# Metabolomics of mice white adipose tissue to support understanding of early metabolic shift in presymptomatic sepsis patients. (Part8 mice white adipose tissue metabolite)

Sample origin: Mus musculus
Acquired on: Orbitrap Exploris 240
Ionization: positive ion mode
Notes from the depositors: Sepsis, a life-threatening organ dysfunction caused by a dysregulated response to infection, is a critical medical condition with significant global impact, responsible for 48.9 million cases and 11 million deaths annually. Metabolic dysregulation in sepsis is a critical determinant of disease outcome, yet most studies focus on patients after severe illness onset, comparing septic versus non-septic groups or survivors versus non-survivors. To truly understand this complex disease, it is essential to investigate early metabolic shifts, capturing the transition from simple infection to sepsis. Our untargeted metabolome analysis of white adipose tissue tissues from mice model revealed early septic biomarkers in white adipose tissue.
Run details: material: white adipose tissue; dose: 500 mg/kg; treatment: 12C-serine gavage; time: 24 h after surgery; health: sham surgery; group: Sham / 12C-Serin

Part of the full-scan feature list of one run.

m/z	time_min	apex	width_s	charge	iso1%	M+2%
187.058	1.53	9.9e4	3	-	-	-
489.115	1.54	3.8e5	2	-	-	-
177.956	1.54	2.2e5	32	-	-	-
146.938	1.54	8.4e4	30	-	-	-
159.946	1.54	7.7e4	9	-	-	-
181.951	1.54	7.4e4	6	-	-	-
112.050	1.54	6.6e4	5	-	-	-
175.988	1.54	5.5e4	29	-	-	-
87.044	1.56	5.6e5	3	-	-	-
73.969	1.56	3.3e5	22	-	-	-
133.074	1.56	2.7e5	3	-	-	-
163.940	1.56	2.5e5	3	-	-	-
252.144	1.56	2.4e5	3	-	-	-
172.992	1.56	2.2e5	27	-	-	-
144.102	1.56	2.2e5	3	-	-	-
90.971	1.56	1.2e5	150	-	-	-
72.961	1.56	1.2e5	4	-	-	-
83.060	1.56	1.1e5	4	-	-	-
88.022	1.56	8.3e4	4	-	-	-
279.884	1.56	7.7e4	3	-	-	-
143.082	1.56	6.9e4	3	-	-	-
184.073	1.56	5.9e4	17	-	-	-
215.016	1.58	1.4e5	3	-	-	-
103.050	1.58	5.3e4	15	-	-	-
114.091	1.59	2.4e5	19	-	-	-
186.106	1.62	2.0e5	3	-	-	-
292.018	1.62	1.1e5	4	-	-	-
132.102	1.62	8.4e4	9	-	-	-
294.016	1.62	6.0e4	3	-	-	-
90.091	1.65	5.3e4	12	-	-	-
88.076	1.70	2.5e5	9	-	-	-
141.066	1.72	8.2e4	4	-	-	-
248.113	1.72	6.5e4	4	-	-	-
127.073	1.75	3.2e5	4	-	-	-
203.150	1.75	1.9e5	4	-	-	-
96.982	1.75	6.9e4	145	-	-	-
460.830	1.75	5.6e4	37	-	-	-
79.956	1.76	1.4e5	143	-	-	-
467.801	1.76	7.1e4	31	-	-	-
470.811	1.76	5.3e4	28	-	-	-
462.825	1.77	1.9e5	40	-	-	-
485.811	1.80	6.8e4	31	-	-	-
205.217	1.80	5.7e4	3	-	-	-
72.081	1.81	2.5e5	3	-	-	-
381.800	1.81	5.8e4	39	-	-	-
173.961	1.82	5.3e4	57	-	-	-
72.081	1.83	5.7e5	2	-	-	-
81.047	1.83	7.1e4	6	-	-	-
114.091	1.88	2.6e5	38	-	-	-
265.112	1.88	2.0e5	3	-	-	-
131.118	1.88	8.5e4	244	-	-	-
480.836	1.88	8.1e4	38	-	-	-
140.143	1.89	4.1e5	3	-	-	-
167.091	1.89	3.8e5	20	1	7	-
282.290	1.89	1.8e5	2	-	-	-
173.165	1.89	1.4e5	3	-	-	-
325.043	1.89	9.0e4	3	-	-	-
431.818	1.91	1.2e5	22	1	24	-
159.013	1.91	1.2e5	39	-	-	-
134.081	1.91	5.6e4	7	-	-	-
81.053	1.92	5.4e5	6	-	-	-
132.958	1.92	2.9e5	41	-	-	-
116.071	1.93	3.4e5	4	-	-	-
130.050	1.93	3.1e5	3	-	-	-
145.050	1.93	8.4e4	4	-	-	-
88.112	1.93	6.0e4	4	-	-	-
189.073	1.94	1.5e5	19	-	-	-
73.969	1.96	2.4e5	6	-	-	-
146.118	1.96	1.5e5	17	1	10	-
88.076	1.97	2.6e5	30	-	-	-
212.113	1.97	1.2e5	4	-	-	-
217.068	1.97	1.0e5	4	-	-	-
104.963	1.97	7.0e4	51	-	-	-
150.969	2.00	1.7e5	52	-	-	-
229.227	2.02	6.9e4	3	-	-	-
190.964	2.10	1.1e5	5	-	-	-
308.899	2.10	1.0e5	8	-	-	-
101.060	2.15	1.2e5	5	-	-	-
176.984	2.15	1.1e5	4	-	-	-
141.959	2.23	1.9e5	8	-	-	-
159.969	2.23	8.4e4	8	-	-	-
113.964	2.24	5.9e4	8	-	-	-
185.185	2.25	9.1e4	5	-	-	-
133.032	2.33	6.9e4	4	-	-	-
150.058	2.34	2.0e5	4	-	-	-
85.028	2.44	1.8e5	2	-	-	-
205.121	2.45	7.5e4	5	-	-	-
145.049	2.46	2.7e5	5	-	-	-
462.825	2.46	1.6e5	111	-	-	-
141.066	2.46	5.8e4	5	-	-	-
480.836	2.46	5.7e4	110	-	-	-
308.091	2.47	2.7e5	4	1	11	-
119.959	2.48	1.5e5	93	-	-	-
192.159	2.50	6.8e4	5	-	-	-
130.050	2.62	1.7e5	5	-	-	-
86.096	2.66	2.5e5	5	1	6	-
137.970	2.69	8.3e4	128	-	-	-
88.076	2.89	2.4e5	25	-	-	-
470.812	2.91	6.2e4	109	-	-	-
192.159	2.92	1.3e5	5	1	11	-
